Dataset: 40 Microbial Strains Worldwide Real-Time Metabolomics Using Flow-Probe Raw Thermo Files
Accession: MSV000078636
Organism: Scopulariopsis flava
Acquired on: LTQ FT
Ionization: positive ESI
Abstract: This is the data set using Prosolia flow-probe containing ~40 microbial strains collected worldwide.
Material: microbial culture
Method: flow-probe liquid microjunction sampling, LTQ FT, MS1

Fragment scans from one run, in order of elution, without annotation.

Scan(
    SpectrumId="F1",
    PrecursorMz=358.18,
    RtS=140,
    peak_mz=[268.91,286.85,266.96,269.90,267.95,285.88,284.86,287.84,340.95,270.91,288.92],
    I=[100,77,20,18,18,15,15,15,9,9,4]
)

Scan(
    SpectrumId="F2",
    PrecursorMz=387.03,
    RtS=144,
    peak_mz=[204.94,271.87,205.93,328.03,368.13,279.10,265.04,369.15,328.95,266.02,270.93,249.01,339.96,258.78,347.99,325.94,349.92,210.03,340.96,208.04],
    I=[100,70,27,21,16,16,14,12,12,11,9,7,6,6,5,5,4,3,3,3]
)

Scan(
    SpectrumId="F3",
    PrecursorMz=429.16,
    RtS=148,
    peak_mz=[340.98,358.58,311.27,411.07,359.70,342.07,372.02,410.09,312.98,412.09,360.92,370.81,280.92,369.97,206.00,309.28,392.94,196.77,392.19,368.93,368.08],
    I=[100,86,33,26,20,18,16,13,13,12,9,9,7,6,6,6,5,5,5,4,3]
)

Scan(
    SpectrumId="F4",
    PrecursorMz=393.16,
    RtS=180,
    peak_mz=[273.84,355.93,266.76,324.79,263.87,265.89,347.03,256.70,375.17,205.92,271.92,264.73,373.95,356.84,216.79,274.84,333.93,276.90,275.97,281.16,323.99,218.97],
    I=[100,75,67,49,37,36,34,33,31,29,29,27,27,22,21,21,20,20,15,11,11,11]
)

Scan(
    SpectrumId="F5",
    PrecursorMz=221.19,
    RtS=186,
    peak_mz=[162.76,72.77,202.99,176.89,204.96,85.84,164.91,204.00,160.97,103.98,207.01,179.03,193.10],
    I=[100,21,19,9,9,8,7,7,6,5,5,4,4]
)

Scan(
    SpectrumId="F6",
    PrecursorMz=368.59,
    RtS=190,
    peak_mz=[324.25,350.06,310.93,351.00,309.86,351.95,349.19,298.98,301.11,308.85,241.14,327.08,333.02,332.03,205.01,323.15,308.02,281.03,252.00,249.99,176.99,239.03],
    I=[100,67,58,55,42,30,28,21,19,18,18,17,14,12,12,11,11,10,10,9,9,9]
)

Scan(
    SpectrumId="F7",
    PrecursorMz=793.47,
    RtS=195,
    peak_mz=[763.13,703.15,733.15,765.18,764.15,775.13,704.15,677.12,678.13,610.47,734.26,676.47,675.64,674.36,447.13,724.57,745.42,648.20,766.27,740.35,774.23,430.11],
    I=[100,85,44,42,34,31,30,30,28,24,24,19,18,16,13,12,12,11,11,11,11,10]
)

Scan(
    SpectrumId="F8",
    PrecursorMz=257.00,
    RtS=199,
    peak_mz=[198.71,196.73,139.90,199.85,239.03,221.01,80.70,238.11],
    I=[100,34,33,11,9,9,6,5]
)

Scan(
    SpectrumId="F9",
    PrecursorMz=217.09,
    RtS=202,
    peak_mz=[80.70,199.08,161.06,90.72,175.05,147.03,189.02,148.91,155.04,198.08,173.07,158.93,156.98,200.09,98.80,132.96,172.07,171.06,143.01,134.99,108.93],
    I=[100,29,15,13,12,11,10,9,8,7,7,5,5,5,5,5,4,3,3,3,3]
)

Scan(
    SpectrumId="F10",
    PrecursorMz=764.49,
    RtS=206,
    peak_mz=[736.27,734.21,746.25,737.27,646.32,674.20,735.23,647.64,716.34,689.28,747.38,717.39,659.20,706.28,727.67,656.21,648.78,704.30,675.32,745.17,705.26,718.39],
    I=[100,58,45,32,30,27,24,17,13,12,12,10,10,9,8,7,7,7,7,6,6,6]
)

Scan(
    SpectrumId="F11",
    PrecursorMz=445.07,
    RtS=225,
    peak_mz=[428.86,329.92,271.98,387.88,328.88,386.00,386.89,376.78,326.98,206.04,328.03,407.94,427.09,341.05,409.06,400.20,384.90,398.92,426.36,325.93,263.00],
    I=[100,43,36,14,12,10,10,9,7,7,6,6,6,5,5,5,5,4,4,4,3]
)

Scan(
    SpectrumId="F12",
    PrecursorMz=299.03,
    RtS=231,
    peak_mz=[280.99,263.01,271.04,280.13,282.12,169.97,254.87,186.20,283.10,151.97,211.06,260.99,241.04,158.14,239.04,225.10,252.99],
    I=[100,24,13,12,12,10,9,7,5,5,4,4,4,4,4,4,3]
)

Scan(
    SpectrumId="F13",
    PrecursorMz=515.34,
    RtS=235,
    peak_mz=[487.24,331.85,478.79,488.34,398.77,396.18,332.83,456.90,468.73,497.06,446.78,206.01,399.90,396.98,476.78,447.86,280.08,444.25,477.90,498.16,388.79,397.90],
    I=[100,35,35,27,19,19,18,17,15,14,12,11,11,11,11,10,9,8,8,7,6,6]
)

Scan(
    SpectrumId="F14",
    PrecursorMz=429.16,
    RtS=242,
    peak_mz=[341.04,358.66,312.84,342.10,311.40,310.77,370.59,411.13,359.68,196.91,360.83,371.92,392.99,281.04,309.31],
    I=[100,98,38,24,23,20,19,12,11,10,9,8,8,5,4]
)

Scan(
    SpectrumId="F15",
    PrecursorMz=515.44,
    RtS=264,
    peak_mz=[487.25,478.72,488.28,468.85,332.76,398.84,331.84,456.84,497.23,396.17,399.92,446.82,447.86,397.01,444.20,389.60,496.26,498.29,388.51,476.76,206.00,397.99],
    I=[100,42,33,24,22,21,20,19,18,17,13,13,13,11,10,10,10,10,10,9,9,8]
)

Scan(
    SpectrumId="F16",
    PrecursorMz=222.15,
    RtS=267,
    peak_mz=[162.79,164.78,206.96,96.70,203.01,85.84,72.80,208.90,176.87,178.96,204.91,203.98,161.00,163.89],
    I=[100,39,18,8,8,8,8,7,5,5,5,5,3,3]
)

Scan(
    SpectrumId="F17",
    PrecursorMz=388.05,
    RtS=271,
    peak_mz=[271.88,204.98,205.94,369.09,328.91,270.93,370.20,258.84,341.00,260.83,268.91,272.92,318.81,326.99,351.08,328.03,371.18],
    I=[100,35,18,13,13,11,7,7,7,5,5,5,4,4,4,4,3]
)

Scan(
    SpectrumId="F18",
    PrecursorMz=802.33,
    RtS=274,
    peak_mz=[684.51,686.43,734.45,783.40,619.70,765.91,744.46,766.59,771.29,685.48,743.36,784.47,676.68,772.51,771.82,755.53,756.46,774.36,531.32,683.32,779.87,764.68],
    I=[100,87,79,71,50,47,45,33,32,30,27,21,20,18,16,16,14,12,10,10,10,8]
)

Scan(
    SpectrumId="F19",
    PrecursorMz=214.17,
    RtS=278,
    peak_mz=[195.90,194.91,96.68,156.96,197.05,98.69,184.99,115.96,169.01,171.03,169.90,171.97,187.04,168.05,166.98,172.98,158.03,205.01,154.97,186.04,69.89,82.90],
    I=[100,47,41,26,22,22,20,13,13,12,10,8,8,8,7,7,7,7,6,6,6,5]
)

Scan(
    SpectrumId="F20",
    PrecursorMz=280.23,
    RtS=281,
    peak_mz=[264.93,220.91,103.90,244.76],
    I=[100,20,20,4]
)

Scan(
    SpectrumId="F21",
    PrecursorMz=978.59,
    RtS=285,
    peak_mz=[941.39,942.37,861.50,959.80,862.43,958.87,860.57,960.75,859.47,795.51,921.36,886.26,943.27,931.78,954.05,930.77,863.45,940.55,800.55,802.41,943.86,963.95],
    I=[100,80,80,77,51,46,38,37,34,34,27,26,25,25,24,17,16,15,14,12,11,11]
)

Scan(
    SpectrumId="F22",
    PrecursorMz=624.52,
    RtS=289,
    peak_mz=[507.06,525.14,436.16,606.39,508.41,507.59,437.26,401.23,505.77,605.36,578.88,323.18,587.95,477.35,588.86,565.71,607.46,454.22,295.11,440.30,596.29],
    I=[100,46,30,18,16,14,9,8,7,6,6,5,5,5,4,4,4,4,4,3,3]
)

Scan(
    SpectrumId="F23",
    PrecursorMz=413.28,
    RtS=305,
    peak_mz=[301.05,344.79,376.82,356.10,395.24,394.24,302.18,189.00,396.28,355.01,170.92,286.91,296.91,295.00,352.98,367.07],
    I=[100,22,17,14,13,13,13,6,6,6,6,5,5,5,4,4]
)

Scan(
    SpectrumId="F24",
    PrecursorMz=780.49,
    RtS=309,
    peak_mz=[664.35,662.50,726.35,722.50,724.36,721.37,761.21,712.53,744.52,720.37,762.49,509.37,734.68,661.62,649.29,743.61,733.59,761.88,597.73,546.56,711.62,548.61],
    I=[100,42,41,33,20,18,14,12,12,11,11,10,10,9,9,9,8,8,8,6,6,6]
)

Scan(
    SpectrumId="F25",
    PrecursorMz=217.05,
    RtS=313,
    peak_mz=[80.67,90.69,199.07,148.77,161.02,175.06,147.01,189.11,158.88,173.03,155.03,98.79,198.03,172.03,156.98],
    I=[100,15,14,10,7,6,6,5,5,4,4,3,3,3,3]
)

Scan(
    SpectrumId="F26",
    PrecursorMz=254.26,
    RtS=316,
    peak_mz=[194.04,196.74,237.03,195.00,196.00,238.04,212.10,236.06,235.13,220.09,80.77,225.00,138.75,225.99],
    I=[100,97,91,89,11,10,8,8,8,7,5,4,4,3]
)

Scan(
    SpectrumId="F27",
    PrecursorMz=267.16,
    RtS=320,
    peak_mz=[250.92,251.93,252.89,205.96,198.78,202.99,253.86,208.80,249.06,220.95,206.94],
    I=[100,26,25,14,13,9,7,7,6,4,4]
)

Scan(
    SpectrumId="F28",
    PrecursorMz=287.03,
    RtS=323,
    peak_mz=[269.92,270.91,269.03,143.95,268.07,229.88],
    I=[100,95,15,6,5,5]
)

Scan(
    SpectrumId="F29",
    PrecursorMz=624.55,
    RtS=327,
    peak_mz=[507.01,525.16,507.57,436.21,508.67,556.75,606.86,505.71,401.27,606.21,578.94,437.24,588.68,605.24,369.04,498.67,565.94,221.06,607.44,294.96,454.18,302.13],
    I=[100,53,46,28,26,18,17,16,15,14,11,9,9,8,6,6,5,5,5,4,4,4]
)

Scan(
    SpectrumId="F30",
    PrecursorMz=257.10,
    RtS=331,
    peak_mz=[198.74,196.78,139.95,199.85,238.97,80.81,140.82,138.88],
    I=[100,33,11,9,5,5,3,3]
)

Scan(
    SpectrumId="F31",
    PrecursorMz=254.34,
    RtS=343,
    peak_mz=[196.75,194.06,195.00,237.06,238.05,196.00,212.06,80.71,220.05,138.78],
    I=[100,79,67,64,7,6,6,5,5,4]
)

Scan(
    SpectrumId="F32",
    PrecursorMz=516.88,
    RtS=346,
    peak_mz=[487.23,390.70,470.91,400.85,480.73,448.75,488.33,447.81,398.84,399.87,478.73,499.15,333.90,458.85,498.16,479.96,334.82,389.74,456.81,396.17,380.77,497.28],
    I=[100,92,79,73,67,60,45,42,38,37,35,34,33,29,25,24,21,20,19,18,16,15]
)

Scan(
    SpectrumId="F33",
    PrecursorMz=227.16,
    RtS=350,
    peak_mz=[158.84,209.00,210.92,118.84,209.97,142.84,160.83,90.82,208.05,130.91],
    I=[100,31,11,8,8,7,6,6,4,3]
)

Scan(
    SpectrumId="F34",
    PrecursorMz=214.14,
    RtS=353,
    peak_mz=[195.90,194.93,96.69,184.94,98.80,197.07,157.01,115.96,172.01,168.99,171.04,167.01,169.92,186.02,157.90,168.05,155.00,69.91,187.05,159.89,204.89,125.00],
    I=[100,50,38,38,23,21,16,16,12,12,11,11,10,8,8,5,5,5,4,4,4,4]
)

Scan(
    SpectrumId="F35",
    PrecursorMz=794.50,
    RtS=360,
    peak_mz=[678.29,703.14,763.16,740.32,736.41,765.21,676.54,726.41,733.20,704.24,675.61,775.14,677.24,764.16,776.17,734.29,668.30,738.31,679.22,735.44,748.54,612.52],
    I=[100,77,74,73,44,42,42,41,40,32,30,30,29,26,26,24,22,21,18,17,15,15]
)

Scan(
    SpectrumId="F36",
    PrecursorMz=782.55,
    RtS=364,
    peak_mz=[666.36,664.42,724.37,728.32,726.36,722.39,548.58,714.58,662.42,763.31,764.37,723.46,745.76,550.61,656.60,663.60,546.56,746.67,735.57,744.88,736.62],
    I=[100,65,38,26,14,14,12,9,8,7,7,6,6,5,4,4,4,4,4,3,3]
)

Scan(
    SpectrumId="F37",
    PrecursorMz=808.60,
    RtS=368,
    peak_mz=[740.42,750.61,748.46,749.48,692.60,762.63,691.60,625.67,626.58,682.54,772.40,690.59,789.38,689.61,739.61,790.66,790.04,624.57,784.85,771.53,761.49,672.62],
    I=[100,69,68,58,50,44,44,38,34,34,33,26,23,21,20,19,18,17,15,15,15,14]
)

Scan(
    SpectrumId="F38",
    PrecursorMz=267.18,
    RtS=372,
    peak_mz=[250.90,198.71,205.97,202.95,208.76,252.96,206.93,251.93,249.09,207.94,221.00,248.15,250.02,253.97,204.08],
    I=[100,66,49,38,33,22,19,17,13,13,8,5,5,4,4]
)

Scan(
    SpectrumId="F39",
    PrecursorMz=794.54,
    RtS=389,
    peak_mz=[703.23,763.23,678.24,765.28,775.26,733.21,677.21,764.28,704.22,740.40,757.76,676.50,734.21,776.28,758.60,675.75,736.37,447.04,648.22,686.29,766.33,612.63],
    I=[100,94,63,62,54,49,46,36,35,35,26,23,20,17,15,15,14,12,12,11,10,10]
)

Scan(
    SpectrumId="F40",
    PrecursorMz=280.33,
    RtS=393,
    peak_mz=[264.97,103.91,220.91],
    I=[100,12,12]
)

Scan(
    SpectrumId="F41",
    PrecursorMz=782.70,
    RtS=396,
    peak_mz=[666.19,664.19,724.37,666.71,728.31,664.72,746.69,722.40,745.70,763.33,723.47,600.55,726.41,743.73,714.50,764.20,744.76,764.79,548.59,509.45,736.68,599.74],
    I=[100,80,46,45,42,33,26,26,26,23,22,17,17,14,13,12,11,10,10,10,10,8]
)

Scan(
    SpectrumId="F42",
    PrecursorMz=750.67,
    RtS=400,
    peak_mz=[496.30,732.46,632.57,633.72,634.70,570.56,714.68,682.61,588.51,731.44,713.64,733.43,631.57,497.38,567.77,692.60,704.53,571.53,691.30,712.57,568.65,589.52],
    I=[100,88,57,53,42,41,38,35,33,32,29,25,25,25,23,23,21,17,16,16,15,15]
)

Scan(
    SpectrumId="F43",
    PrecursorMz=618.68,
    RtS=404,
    peak_mz=[519.33,547.30,520.30,501.33,548.44,502.67,529.35,499.65,600.28,558.04,436.76,501.98,601.30,599.33,581.95,582.97,561.30,550.80,572.62,500.58,560.58,559.30],
    I=[100,53,26,19,17,12,11,10,9,8,7,7,6,5,5,5,5,4,4,4,4,4]
)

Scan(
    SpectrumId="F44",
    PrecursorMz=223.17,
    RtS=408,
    peak_mz=[206.93,162.77,208.88,164.79,96.71,205.00,207.94,85.85,210.86,192.90,178.98,206.02,163.79,195.03],
    I=[100,82,48,46,13,12,7,6,5,5,4,4,3,3]
)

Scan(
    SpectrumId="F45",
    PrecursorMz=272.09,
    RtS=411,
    peak_mz=[213.91,254.91,253.01,134.84,214.89,254.03,255.90],
    I=[100,14,11,7,6,5,3]
)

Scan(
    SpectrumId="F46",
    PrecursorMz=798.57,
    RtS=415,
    peak_mz=[682.41,680.50,740.14,730.53,762.54,761.59,779.37,780.24,681.62,679.52,616.54,744.46,752.66,738.54,781.05,751.55,759.65,564.54,729.68,615.67,742.36,737.50],
    I=[100,63,60,39,37,36,34,31,31,27,24,23,17,16,11,11,10,9,8,8,8,7]
)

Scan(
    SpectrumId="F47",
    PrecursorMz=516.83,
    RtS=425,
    peak_mz=[487.24,400.92,480.90,488.34,399.89,499.18,390.79,470.82,333.95,479.91,448.81,447.83,498.32,398.88,478.78,458.96,457.03,457.96,334.81,389.82,497.50,401.93],
    I=[100,46,44,43,38,31,31,31,31,26,25,24,24,24,22,21,20,18,17,15,15,14]
)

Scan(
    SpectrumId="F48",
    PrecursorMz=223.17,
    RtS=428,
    peak_mz=[206.96,162.79,208.89,164.78,96.70,204.99,85.86,207.93,210.83,178.97,193.01,163.83],
    I=[100,83,47,41,14,11,7,6,5,4,4,3]
)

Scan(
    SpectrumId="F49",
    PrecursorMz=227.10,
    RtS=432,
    peak_mz=[158.81,209.00,210.97,209.91,118.84,142.87,160.91,208.02,90.80,130.86],
    I=[100,38,12,12,11,9,8,5,5,4]
)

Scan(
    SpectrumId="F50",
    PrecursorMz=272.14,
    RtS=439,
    peak_mz=[213.90,254.94,253.04,214.99,134.93,256.96,156.81,254.04,256.04,212.94],
    I=[100,71,18,9,8,8,7,6,6,3]
)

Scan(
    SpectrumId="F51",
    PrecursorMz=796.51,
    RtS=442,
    peak_mz=[680.44,678.56,738.38,728.51,742.32,679.56,777.15,750.53,759.64,778.31,737.48,677.65,670.46,740.41,736.40,727.61,772.34,614.55,760.61,613.70,773.29,765.22],
    I=[100,58,41,36,35,30,22,22,19,17,17,17,17,15,13,12,12,11,11,10,9,8]
)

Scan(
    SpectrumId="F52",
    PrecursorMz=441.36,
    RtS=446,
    peak_mz=[315.03,372.67,205.99,206.90,204.96,258.94,324.87,382.86,382.04,423.21,422.16,404.99,424.27,208.87,404.12,383.92,399.19,325.93,322.84,402.95,316.12,323.96],
    I=[100,91,72,60,58,58,54,52,45,42,34,34,33,33,27,22,22,20,19,19,18,17]
)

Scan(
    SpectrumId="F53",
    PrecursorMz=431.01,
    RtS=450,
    peak_mz=[341.97,359.67,342.96,341.01,360.68,311.26,314.72,358.93,358.41,372.77,312.51,196.74,344.02,371.98,198.77,374.04,412.18,394.96,361.81,413.21,370.90,315.96],
    I=[100,69,42,34,29,22,19,17,16,13,12,8,7,7,6,6,6,5,4,4,4,3]
)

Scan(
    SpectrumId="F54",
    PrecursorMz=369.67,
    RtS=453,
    peak_mz=[280.99,298.64,324.31,352.11,310.97,327.04,301.12,351.25,232.81,350.52,148.99,254.71,252.94,322.93,241.15,282.08,134.92,333.00,250.97,325.34,147.07,308.87],
    I=[100,61,38,30,29,26,25,22,15,15,13,13,12,10,10,10,9,8,7,7,7,6]
)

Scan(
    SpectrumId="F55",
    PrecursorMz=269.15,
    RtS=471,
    peak_mz=[252.90,252.00,253.87,254.84,251.07,200.78,255.96,208.85,250.07],
    I=[100,22,20,16,6,6,4,4,3]
)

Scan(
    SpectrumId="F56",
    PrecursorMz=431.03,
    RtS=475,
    peak_mz=[341.96,359.50,342.95,360.52,340.96,311.26,358.47,314.71,372.67,312.52,196.76,198.85,343.92,361.69,371.99,374.03,395.03,413.18,362.82,370.64],
    I=[100,79,44,39,35,18,18,18,12,10,8,7,6,5,5,4,3,3,3,3]
)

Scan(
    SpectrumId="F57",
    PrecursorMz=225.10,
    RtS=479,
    peak_mz=[208.94,164.79,207.97,206.96,210.88,209.90,98.71,96.79,197.08,206.00,166.04,179.05,180.99],
    I=[100,48,38,33,32,16,14,12,8,6,5,4,4]
)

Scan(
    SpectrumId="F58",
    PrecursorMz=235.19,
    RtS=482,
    peak_mz=[179.01,165.90,217.05,207.01,161.96,109.98,98.80,189.93,180.10,218.08,191.10,177.05,137.92,118.88,208.11,216.01,166.99,163.08,175.00,206.09,117.92,69.93],
    I=[100,71,59,48,36,29,19,15,12,11,9,9,8,7,7,7,7,6,5,5,4,4]
)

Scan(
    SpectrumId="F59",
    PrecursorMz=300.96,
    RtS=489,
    peak_mz=[283.03,282.02,284.08,255.10,243.00,175.08,171.17,241.09,245.10,285.17,265.14],
    I=[100,93,20,16,11,5,5,5,4,4,3]
)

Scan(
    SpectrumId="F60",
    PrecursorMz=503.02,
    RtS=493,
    peak_mz=[281.01,298.64,415.01,386.71,220.99,271.98,384.75,445.80,341.09,434.76,320.87,385.93,358.70,484.33,387.82,383.91,485.30,467.01,238.75,444.73,376.73],
    I=[100,67,32,16,12,11,11,9,9,8,7,7,6,6,5,5,5,4,4,4,3]
)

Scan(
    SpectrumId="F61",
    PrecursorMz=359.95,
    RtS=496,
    peak_mz=[270.92,288.83,269.02,286.85,341.09,269.91,287.83,343.04,342.04,232.90,272.06,301.04,302.83,289.93,322.93,242.92,267.98,320.91,302.14,313.03,290.95,299.11],
    I=[100,78,53,42,37,34,29,22,19,11,11,10,9,8,7,6,5,5,5,5,5,5]
)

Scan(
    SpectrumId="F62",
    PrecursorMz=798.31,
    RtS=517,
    peak_mz=[682.45,680.48,730.55,740.50,762.49,744.43,681.86,738.59,672.59,679.77,761.73,742.55,614.55],
    I=[100,67,47,39,24,10,8,7,7,7,3,3,3]
)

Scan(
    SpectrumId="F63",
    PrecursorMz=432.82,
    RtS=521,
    peak_mz=[343.96,361.62,374.84,316.71,314.65,342.96,373.96,198.81,360.68,396.89,312.40,372.64,345.05,342.06,359.67,196.82,315.87,362.73,415.25,200.82,414.22,256.81],
    I=[100,79,64,63,57,46,38,38,36,30,24,23,22,20,20,19,19,13,11,10,9,8]
)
